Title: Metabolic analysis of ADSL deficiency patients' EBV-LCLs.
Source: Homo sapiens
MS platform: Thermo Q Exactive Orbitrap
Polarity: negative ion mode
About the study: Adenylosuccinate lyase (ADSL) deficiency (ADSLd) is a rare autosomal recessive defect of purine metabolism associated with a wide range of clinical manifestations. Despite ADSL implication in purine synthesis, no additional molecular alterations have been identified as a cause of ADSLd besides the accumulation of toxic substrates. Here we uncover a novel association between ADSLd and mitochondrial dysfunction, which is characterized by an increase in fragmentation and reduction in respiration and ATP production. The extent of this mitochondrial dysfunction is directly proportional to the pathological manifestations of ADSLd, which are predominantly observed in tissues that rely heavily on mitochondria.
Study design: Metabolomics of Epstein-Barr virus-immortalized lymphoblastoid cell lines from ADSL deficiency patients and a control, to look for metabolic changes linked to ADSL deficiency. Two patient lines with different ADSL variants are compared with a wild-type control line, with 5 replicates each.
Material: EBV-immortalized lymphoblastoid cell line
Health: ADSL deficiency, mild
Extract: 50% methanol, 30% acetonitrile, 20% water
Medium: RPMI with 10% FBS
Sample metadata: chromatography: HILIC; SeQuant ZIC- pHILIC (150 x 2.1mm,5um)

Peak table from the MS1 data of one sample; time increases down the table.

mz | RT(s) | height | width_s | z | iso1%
132.868 | 280 | 1.6e5 | 104 | - | -
190.016 | 280 | 8.3e4 | 143 | - | -
191.056 | 280 | 7.7e4 | 63 | - | -
177.034 | 280 | 4.7e4 | 32 | - | -
143.046 | 280 | 4.7e4 | 20 | - | -
267.074 | 282 | 5.0e5 | 17 | 1 | 15
304.053 | 282 | 3.3e5 | 17 | - | -
170.080 | 282 | 1.2e5 | 18 | - | -
214.070 | 282 | 1.1e5 | 22 | - | -
283.164 | 282 | 9.5e4 | 17 | - | -
131.013 | 282 | 7.7e4 | 130 | - | -
223.798 | 282 | 7.3e4 | 47 | - | -
233.078 | 282 | 4.5e4 | 14 | - | -
130.093 | 283 | 1.0e5 | 20 | - | -
269.103 | 283 | 6.8e4 | 24 | - | -
298.047 | 283 | 5.5e4 | 18 | - | -
172.062 | 283 | 5.4e4 | 49 | - | -
131.084 | 283 | 5.2e4 | 14 | - | -
271.119 | 284 | 4.8e4 | 57 | - | -
166.023 | 284 | 4.7e4 | 47 | - | -
203.067 | 285 | 2.9e5 | 31 | - | -
219.208 | 285 | 5.6e4 | 41 | - | -
117.929 | 287 | 6.9e4 | 70 | - | -
239.093 | 287 | 5.5e4 | 27 | - | -
225.796 | 288 | 4.4e4 | 20 | - | -
149.047 | 289 | 8.9e4 | 6 | - | -
185.022 | 289 | 7.8e4 | 33 | - | -
130.095 | 289 | 7.5e4 | 111 | - | -
83.036 | 289 | 7.0e4 | 86 | - | -
219.190 | 290 | 5.3e4 | 42 | - | -
238.979 | 290 | 4.9e4 | 22 | - | -
172.992 | 290 | 4.7e4 | 27 | - | -
301.121 | 292 | 5.5e4 | 15 | - | -
219.157 | 292 | 4.7e4 | 9 | - | -
155.046 | 292 | 4.7e4 | 27 | - | -
121.066 | 292 | 4.7e4 | 53 | - | -
322.009 | 293 | 1.8e5 | 20 | - | -
164.035 | 294 | 1.9e5 | 126 | - | -
233.021 | 294 | 6.6e4 | 19 | - | -
232.026 | 294 | 6.3e4 | 18 | - | -
76.970 | 295 | 3.2e5 | 10 | - | -
113.036 | 295 | 1.3e5 | 38 | - | -
381.204 | 295 | 8.8e4 | 116 | - | -
444.200 | 295 | 7.2e4 | 56 | - | -
188.982 | 295 | 4.8e4 | 15 | - | -
121.051 | 297 | 3.5e5 | 17 | - | -
188.036 | 297 | 1.1e5 | 20 | - | -
219.140 | 297 | 5.0e4 | 53 | - | -
173.118 | 298 | 4.6e4 | 72 | - | -
85.030 | 299 | 4.3e5 | 8 | - | -
157.025 | 299 | 1.9e5 | 28 | - | -
219.211 | 299 | 5.0e4 | 60 | - | -
94.971 | 299 | 4.8e4 | 36 | - | -
125.900 | 300 | 2.4e5 | 17 | - | -
118.005 | 300 | 6.3e4 | 160 | - | -
215.838 | 300 | 4.7e4 | 94 | - | -
80.917 | 302 | 2.7e5 | 89 | - | -
94.993 | 302 | 5.2e4 | 46 | - | -
194.940 | 303 | 6.0e4 | 96 | - | -
125.900 | 306 | 2.3e5 | 6 | - | -
272.019 | 308 | 6.4e4 | 34 | - | -
250.037 | 309 | 1.2e5 | 142 | - | -
290.030 | 309 | 7.9e4 | 96 | - | -
283.078 | 311 | 1.4e5 | 67 | - | -
73.030 | 312 | 5.1e5 | 67 | - | -
171.032 | 312 | 7.1e4 | 143 | - | -
186.077 | 312 | 4.9e4 | 23 | - | -
214.022 | 313 | 6.5e4 | 25 | - | -
238.979 | 313 | 5.3e4 | 11 | - | -
172.070 | 313 | 4.6e4 | 39 | - | -
125.900 | 314 | 2.0e5 | 11 | - | -
225.065 | 314 | 6.3e4 | 20 | - | -
114.936 | 316 | 1.3e5 | 48 | - | -
195.906 | 318 | 1.0e5 | 100 | - | -
150.002 | 318 | 4.5e4 | 41 | - | -
265.057 | 318 | 4.5e4 | 18 | - | -
173.957 | 320 | 3.3e5 | 105 | - | -
76.970 | 320 | 3.0e5 | 15 | - | -
233.924 | 320 | 6.9e4 | 79 | - | -
259.130 | 320 | 6.4e4 | 38 | - | -
156.955 | 320 | 4.7e4 | 44 | - | -
206.047 | 321 | 2.0e5 | 239 | - | -
180.034 | 321 | 1.3e5 | 28 | - | -
152.030 | 321 | 1.3e5 | 23 | - | -
173.057 | 321 | 5.6e4 | 32 | - | -
219.157 | 321 | 4.6e4 | 20 | - | -
85.030 | 322 | 4.4e5 | 22 | - | -
125.900 | 323 | 2.2e5 | 22 | - | -
312.012 | 323 | 1.2e5 | 101 | - | -
219.187 | 325 | 1.3e5 | 473 | - | -
268.925 | 325 | 9.4e4 | 81 | - | -
234.922 | 325 | 4.9e4 | 76 | - | -
377.983 | 326 | 9.2e4 | 82 | - | -
152.996 | 326 | 5.6e4 | 30 | - | -
96.978 | 327 | 3.3e5 | 287 | - | -
244.906 | 327 | 7.2e4 | 95 | - | -
155.947 | 327 | 5.5e4 | 13 | - | -
105.936 | 328 | 5.1e5 | 92 | - | -
116.929 | 328 | 4.9e5 | 51 | - | -
154.947 | 328 | 4.1e5 | 108 | - | -
235.954 | 328 | 2.1e5 | 92 | - | -
174.962 | 328 | 5.5e4 | 65 | - | -
174.955 | 330 | 2.1e5 | 104 | - | -
188.982 | 330 | 4.9e4 | 15 | - | -
162.960 | 331 | 5.7e5 | 121 | - | -
272.883 | 331 | 9.7e4 | 92 | - | -
76.970 | 332 | 3.1e5 | 11 | - | -
334.897 | 332 | 2.2e5 | 84 | - | -
99.020 | 332 | 6.8e4 | 68 | - | -
80.917 | 333 | 3.4e5 | 11 | - | -
400.868 | 333 | 1.4e5 | 66 | - | -
202.072 | 333 | 4.5e4 | 48 | - | -
313.931 | 335 | 9.8e4 | 80 | - | -
156.943 | 335 | 7.3e4 | 114 | - | -
242.078 | 335 | 7.2e4 | 20 | - | -
94.993 | 335 | 6.3e4 | 19 | - | -
310.902 | 336 | 7.4e4 | 58 | - | -
222.915 | 336 | 5.0e4 | 61 | - | -
312.915 | 339 | 1.0e5 | 77 | - | -
153.031 | 339 | 4.5e4 | 15 | - | -
78.919 | 340 | 4.6e5 | 34 | - | -
294.904 | 340 | 2.1e5 | 92 | - | -
146.082 | 340 | 1.4e5 | 22 | - | -
266.741 | 340 | 9.1e4 | 119 | - | -
310.878 | 340 | 5.9e4 | 32 | - | -
80.917 | 341 | 5.4e5 | 8 | - | -
124.122 | 341 | 4.9e5 | 6 | - | -
220.767 | 341 | 1.8e5 | 30 | - | -
125.900 | 341 | 1.7e5 | 11 | - | -
220.083 | 341 | 4.8e4 | 62 | - | -
222.765 | 342 | 4.1e5 | 43 | - | -
243.062 | 342 | 3.4e5 | 18 | 1 | 14
268.740 | 342 | 9.6e4 | 34 | - | -
151.076 | 342 | 5.4e4 | 47 | - | -
224.763 | 344 | 3.3e5 | 32 | - | -
226.761 | 344 | 8.3e4 | 32 | - | -
134.973 | 344 | 6.9e4 | 107 | - | -
228.932 | 345 | 5.3e5 | 116 | - | -
417.976 | 345 | 4.8e4 | 35 | - | -
260.980 | 345 | 4.7e4 | 23 | - | -
76.970 | 346 | 3.2e5 | 10 | - | -
105.019 | 346 | 1.4e5 | 34 | - | -
302.007 | 346 | 9.5e4 | 29 | - | -
171.078 | 346 | 6.0e4 | 56 | - | -
251.780 | 346 | 4.6e4 | 23 | - | -
85.030 | 347 | 4.3e5 | 101 | - | -
160.849 | 347 | 6.6e4 | 65 | - | -
163.897 | 347 | 5.6e4 | 24 | - | -
260.780 | 347 | 4.5e4 | 10 | - | -
167.852 | 349 | 4.3e5 | 29 | - | -
252.884 | 349 | 3.1e5 | 29 | - | -
300.009 | 349 | 1.0e5 | 30 | - | -
204.913 | 349 | 7.8e4 | 94 | - | -
272.922 | 349 | 6.7e4 | 49 | - | -
258.982 | 349 | 4.9e4 | 19 | - | -
171.848 | 350 | 2.0e5 | 30 | - | -
330.862 | 350 | 8.0e4 | 25 | - | -
249.782 | 350 | 7.1e4 | 29 | - | -
256.785 | 350 | 5.0e4 | 13 | - | -
142.917 | 351 | 3.6e5 | 29 | - | -
254.882 | 351 | 3.0e5 | 29 | - | -
125.900 | 351 | 1.8e5 | 9 | - | -
206.950 | 351 | 1.5e5 | 114 | - | -
332.860 | 351 | 7.8e4 | 27 | - | -
78.919 | 353 | 5.9e5 | 21 | - | -
258.782 | 353 | 6.9e4 | 25 | - | -
140.919 | 354 | 3.7e5 | 27 | - | -
149.046 | 354 | 2.9e5 | 31 | - | -
165.894 | 354 | 4.6e4 | 26 | - | -
170.082 | 355 | 9.9e4 | 109 | - | -
158.851 | 355 | 5.5e4 | 39 | - | -
241.108 | 355 | 5.0e4 | 24 | - | -
219.161 | 355 | 4.8e4 | 20 | - | -
371.066 | 356 | 7.3e4 | 21 | - | -
269.103 | 356 | 7.1e4 | 29 | - | -
191.104 | 356 | 5.2e4 | 15 | - | -
111.009 | 356 | 5.0e4 | 49 | - | -
264.743 | 356 | 4.6e4 | 10 | - | -
125.900 | 358 | 2.2e5 | 5 | - | -
307.167 | 358 | 7.8e4 | 72 | - | -
263.183 | 358 | 6.1e4 | 16 | - | -
240.088 | 358 | 4.8e4 | 23 | - | -
124.117 | 359 | 1.2e5 | 9 | - | -
124.108 | 359 | 6.6e4 | 9 | - | -
94.984 | 359 | 5.8e4 | 38 | - | -
96.985 | 360 | 9.1e4 | 120 | - | -
108.022 | 360 | 8.3e4 | 134 | - | -
136.040 | 360 | 5.2e4 | 36 | - | -
220.110 | 360 | 4.6e4 | 19 | - | -
76.970 | 361 | 3.0e5 | 13 | - | -
298.087 | 361 | 2.8e5 | 24 | - | -
164.114 | 361 | 1.5e5 | 24 | - | -
330.172 | 361 | 6.2e4 | 20 | - | -
283.119 | 361 | 5.0e4 | 96 | - | -
233.078 | 361 | 4.8e4 | 11 | - | -
114.936 | 363 | 1.2e5 | 5 | - | -
270.079 | 363 | 8.7e4 | 16 | - | -
108.046 | 363 | 4.7e4 | 24 | - | -
123.116 | 364 | 4.8e5 | 23 | - | -
146.966 | 364 | 2.8e5 | 97 | - | -
219.210 | 364 | 6.0e4 | 9 | - | -
376.044 | 364 | 5.6e4 | 15 | - | -
269.140 | 364 | 5.5e4 | 20 | - | -
442.015 | 364 | 5.4e4 | 19 | - | -
94.978 | 364 | 5.2e4 | 29 | - | -
166.023 | 364 | 5.0e4 | 35 | - | -
152.117 | 364 | 4.6e4 | 19 | - | -
130.059 | 364 | 4.6e4 | 46 | - | -
220.008 | 365 | 2.0e5 | 29 | - | -
271.234 | 365 | 2.0e5 | 18 | - | -
281.140 | 365 | 6.3e4 | 54 | - | -
315.058 | 365 | 6.1e4 | 26 | - | -
328.156 | 365 | 4.6e4 | 15 | - | -
212.024 | 366 | 2.0e5 | 25 | - | -
208.104 | 366 | 1.1e5 | 24 | - | -
225.077 | 366 | 6.1e4 | 40 | - | -
305.176 | 366 | 4.6e4 | 15 | - | -
125.900 | 368 | 5.5e5 | 13 | - | -
98.967 | 368 | 2.7e5 | 6 | - | -
124.126 | 368 | 1.6e5 | 20 | - | -
223.798 | 368 | 1.6e5 | 14 | - | -
114.936 | 368 | 1.0e5 | 13 | - | -
225.796 | 368 | 8.3e4 | 16 | - | -
204.088 | 368 | 6.9e4 | 28 | - | -
222.791 | 368 | 6.9e4 | 9 | - | -
336.051 | 368 | 6.6e4 | 20 | - | -
147.066 | 368 | 5.3e4 | 31 | - | -
200.174 | 368 | 5.1e4 | 50 | - | -
127.897 | 369 | 1.8e5 | 20 | - | -
110.000 | 369 | 1.1e5 | 121 | - | -
125.119 | 369 | 1.0e5 | 19 | - | -
94.978 | 369 | 5.5e4 | 8 | - | -
134.895 | 370 | 4.9e5 | 5 | - | -
182.080 | 370 | 8.4e4 | 10 | - | -
160.949 | 370 | 4.9e4 | 16 | - | -
73.030 | 371 | 5.1e5 | 18 | - | -
124.118 | 371 | 1.5e5 | 16 | - | -
221.801 | 371 | 1.2e5 | 15 | - | -
151.061 | 373 | 3.8e5 | 19 | - | -
219.143 | 373 | 6.0e4 | 9 | - | -
261.167 | 373 | 4.6e4 | 5 | - | -
346.872 | 374 | 5.2e4 | 24 | - | -
348.870 | 374 | 4.9e4 | 15 | - | -
94.971 | 374 | 4.9e4 | 10 | - | -
167.054 | 374 | 4.6e4 | 9 | - | -
246.898 | 375 | 9.6e4 | 10 | - | -
154.037 | 376 | 6.1e4 | 25 | - | -
286.891 | 376 | 5.8e4 | 11 | - | -
238.885 | 376 | 5.5e4 | 8 | - | -
180.926 | 378 | 1.7e5 | 13 | - | -
224.013 | 378 | 9.5e4 | 18 | - | -
92.928 | 379 | 2.7e5 | 5 | - | -
317.972 | 379 | 5.1e4 | 5 | - | -
111.009 | 379 | 4.9e4 | 31 | - | -
172.015 | 380 | 1.1e5 | 15 | - | -
182.923 | 380 | 7.4e4 | 14 | - | -
158.944 | 380 | 6.1e4 | 13 | - | -
269.212 | 380 | 5.5e4 | 10 | - | -
199.805 | 381 | 5.2e5 | 5 | - | -
162.839 | 381 | 2.1e5 | 5 | - | -
198.892 | 381 | 1.0e5 | 11 | - | -
200.890 | 381 | 9.1e4 | 9 | - | -
176.843 | 381 | 6.4e4 | 24 | - | -
140.934 | 381 | 5.7e4 | 14 | - | -
174.012 | 381 | 5.4e4 | 11 | - | -
172.024 | 381 | 5.0e4 | 21 | - | -
386.973 | 381 | 4.7e4 | 18 | - | -
73.030 | 383 | 5.1e5 | 26 | - | -
230.987 | 383 | 7.7e4 | 63 | - | -
174.840 | 383 | 6.1e4 | 19 | - | -
121.066 | 383 | 5.0e4 | 11 | - | -
172.842 | 384 | 7.4e4 | 19 | - | -
251.918 | 384 | 6.7e4 | 14 | - | -
310.994 | 384 | 6.5e4 | 23 | - | -
178.843 | 384 | 6.1e4 | 34 | - | -
175.826 | 384 | 5.5e4 | 8 | - | -
247.923 | 385 | 9.2e4 | 13 | - | -
135.045 | 386 | 2.1e5 | 8 | - | -
347.888 | 386 | 7.2e4 | 5 | - | -
253.145 | 386 | 6.9e4 | 9 | - | -
203.093 | 386 | 5.1e4 | 10 | - | -
156.030 | 386 | 4.4e4 | 20 | - | -
418.184 | 388 | 8.9e4 | 25 | - | -
250.835 | 388 | 5.6e4 | 6 | - | -
271.119 | 388 | 5.5e4 | 40 | - | -
219.141 | 388 | 4.9e4 | 39 | - | -
219.208 | 388 | 4.8e4 | 23 | - | -
308.996 | 389 | 2.1e5 | 30 | - | -
76.959 | 389 | 1.5e5 | 45 | - | -
249.920 | 389 | 1.4e5 | 15 | - | -
242.062 | 389 | 1.0e5 | 26 | - | -
125.900 | 389 | 8.6e4 | 9 | - | -
270.075 | 389 | 8.4e4 | 13 | - | -
193.087 | 389 | 5.3e4 | 14 | - | -
247.083 | 389 | 4.5e4 | 18 | - | -
137.892 | 390 | 1.6e5 | 28 | - | -
114.068 | 390 | 6.9e4 | 14 | - | -
347.138 | 390 | 6.3e4 | 21 | - | -
295.084 | 390 | 5.7e4 | 23 | - | -
267.075 | 390 | 5.4e4 | 33 | - | -
159.030 | 390 | 4.9e4 | 10 | - | -
258.075 | 390 | 4.8e4 | 19 | - | -
137.034 | 391 | 2.7e5 | 26 | - | -
132.900 | 391 | 2.3e5 | 31 | - | -
153.869 | 391 | 8.9e4 | 14 | - | -
123.009 | 391 | 7.1e4 | 18 | - | -
207.087 | 391 | 5.7e4 | 14 | - | -
335.127 | 391 | 4.4e4 | 20 | - | -
74.962 | 393 | 3.6e5 | 46 | - | -
138.860 | 393 | 2.6e5 | 49 | - | -
141.924 | 393 | 6.6e4 | 16 | - | -
184.061 | 394 | 1.3e5 | 35 | - | -
324.763 | 394 | 1.2e5 | 19 | - | -
238.049 | 394 | 1.0e5 | 28 | - | -
192.988 | 394 | 1.0e5 | 19 | - | -
281.091 | 394 | 9.6e4 | 29 | - | -
259.059 | 394 | 7.7e4 | 36 | - | -
181.062 | 394 | 5.0e4 | 6 | - | -
256.060 | 395 | 4.1e5 | 30 | - | -
240.065 | 395 | 2.4e5 | 35 | - | -
258.056 | 395 | 1.5e5 | 30 | - | -
96.966 | 395 | 1.5e5 | 15 | - | -
114.060 | 395 | 1.1e5 | 24 | - | -
419.177 | 395 | 1.1e5 | 29 | - | -
421.931 | 395 | 1.0e5 | 34 | - | -
330.754 | 395 | 1.0e5 | 31 | - | -
361.975 | 395 | 9.6e4 | 36 | - | -
226.049 | 395 | 9.4e4 | 28 | - | -
120.949 | 395 | 8.2e4 | 10 | - | -
388.713 | 395 | 7.6e4 | 16 | - | -
244.119 | 395 | 7.5e4 | 19 | - | -
386.183 | 395 | 7.2e4 | 21 | - | -
115.053 | 395 | 6.6e4 | 14 | - | -
279.053 | 395 | 5.8e4 | 11 | - | -
177.034 | 395 | 5.8e4 | 18 | - | -
155.866 | 395 | 5.7e4 | 15 | - | -
422.160 | 395 | 5.4e4 | 20 | - | -
333.112 | 395 | 5.3e4 | 25 | - | -
217.072 | 395 | 5.0e4 | 29 | - | -
108.938 | 395 | 5.0e4 | 18 | - | -
135.895 | 396 | 3.8e5 | 48 | - | -
174.829 | 396 | 3.3e5 | 35 | - | -
192.088 | 396 | 1.8e5 | 26 | - | -
98.974 | 396 | 1.7e5 | 15 | - | -
96.960 | 396 | 1.6e5 | 5 | - | -
114.061 | 396 | 1.1e5 | 18 | - | -
242.104 | 396 | 1.1e5 | 36 | - | -
119.947 | 396 | 9.9e4 | 10 | - | -
334.992 | 396 | 7.2e4 | 13 | - | -
446.672 | 396 | 6.9e4 | 21 | - | -
311.114 | 396 | 6.4e4 | 8 | - | -
214.884 | 396 | 6.0e4 | 8 | - | -
284.091 | 396 | 5.3e4 | 19 | - | -
259.082 | 396 | 4.8e4 | 14 | - | -
114.070 | 396 | 4.6e4 | 9 | - | -
264.161 | 396 | 4.6e4 | 14 | - | -
194.997 | 398 | 7.2e4 | 21 | - | -
191.020 | 398 | 5.6e4 | 18 | - | -
114.044 | 398 | 4.7e4 | 16 | - | -
189.096 | 398 | 4.5e4 | 21 | - | -
152.872 | 399 | 3.6e5 | 33 | - | -
417.181 | 399 | 3.5e5 | 31 | - | -
154.869 | 399 | 2.5e5 | 33 | - | -
126.905 | 399 | 1.3e5 | 11 | - | -
261.055 | 399 | 1.2e5 | 34 | - | -
223.109 | 399 | 7.7e4 | 13 | - | -
328.169 | 399 | 7.5e4 | 35 | - | -
218.067 | 399 | 7.3e4 | 14 | - | -
135.021 | 399 | 6.6e4 | 10 | - | -
477.892 | 399 | 4.7e4 | 29 | - | -
266.804 | 400 | 3.1e5 | 34 | - | -
328.757 | 400 | 1.9e5 | 33 | - | -
135.025 | 400 | 1.6e5 | 21 | - | -
272.795 | 400 | 1.3e5 | 34 | - | -
442.678 | 400 | 1.0e5 | 23 | - | -
423.928 | 400 | 6.1e4 | 21 | - | -
277.145 | 400 | 5.8e4 | 13 | - | -
382.722 | 400 | 5.8e4 | 21 | - | -
189.040 | 400 | 5.2e4 | 8 | - | -
316.140 | 400 | 4.8e4 | 18 | - | -
156.866 | 400 | 4.8e4 | 11 | - | -
245.103 | 400 | 4.6e4 | 18 | - | -
268.801 | 401 | 5.7e5 | 34 | - | -
326.760 | 401 | 2.2e5 | 34 | - | -
228.046 | 401 | 6.1e4 | 19 | - | -
537.848 | 401 | 5.3e4 | 18 | - | -
203.056 | 401 | 5.1e4 | 29 | - | -
558.595 | 401 | 4.5e4 | 8 | - | -
208.845 | 403 | 1.7e5 | 33 | - | -
220.083 | 403 | 7.6e4 | 8 | - | -
479.889 | 403 | 7.6e4 | 28 | - | -
216.088 | 403 | 7.0e4 | 13 | - | -
163.040 | 403 | 5.6e4 | 15 | - | -
135.039 | 403 | 4.7e4 | 21 | - | -
270.798 | 404 | 3.6e5 | 34 | - | -
384.719 | 404 | 1.4e5 | 28 | - | -
329.153 | 404 | 1.4e5 | 25 | - | -
254.080 | 404 | 5.3e4 | 44 | - | -
539.845 | 404 | 5.3e4 | 20 | - | -
186.077 | 404 | 5.1e4 | 29 | - | -
